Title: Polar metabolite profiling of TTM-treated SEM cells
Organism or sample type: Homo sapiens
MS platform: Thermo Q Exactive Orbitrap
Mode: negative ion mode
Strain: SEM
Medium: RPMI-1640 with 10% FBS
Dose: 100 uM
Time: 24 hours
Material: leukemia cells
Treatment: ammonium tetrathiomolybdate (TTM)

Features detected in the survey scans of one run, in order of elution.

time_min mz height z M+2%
9.19 155.046 2.7e5 - -
9.19 194.045 2.1e5 - -
9.21 166.051 5.1e5 - -
9.21 100.985 3.1e5 - -
9.21 458.039 2.7e5 - -
9.21 123.902 2.4e5 - -
9.23 199.170 4.0e5 - -
9.23 275.021 3.9e5 - -
9.23 238.035 2.9e5 - -
9.23 427.035 2.9e5 - -
9.24 261.072 3.1e6 - -
9.24 277.037 2.9e6 - -
9.24 324.065 1.3e6 - -
9.24 76.970 9.6e5 - -
9.24 255.050 8.6e5 - -
9.24 114.019 6.4e5 - -
9.24 353.053 5.9e5 - -
9.24 136.040 5.8e5 - -
9.24 377.053 2.7e5 - -
9.24 449.093 2.6e5 - -
9.24 314.088 2.5e5 - -
9.24 375.074 2.4e5 - -
9.24 183.049 2.4e5 - -
9.24 171.066 2.3e5 - -
9.26 168.030 1.5e6 - -
9.26 166.054 1.3e6 - -
9.26 295.047 7.2e5 - -
9.26 167.035 6.7e5 - -
9.26 437.093 4.8e5 - -
9.26 200.028 3.8e5 - -
9.26 128.010 2.7e5 - -
9.26 290.088 2.3e5 - -
9.26 412.106 2.2e5 - -
9.28 188.056 2.6e6 - -
9.28 169.014 2.4e6 - -
9.28 290.059 2.5e5 - -
9.30 381.093 2.2e6 1 -
9.32 180.030 6.9e5 - -
9.32 324.093 3.3e5 - -
9.32 96.009 2.5e5 - -
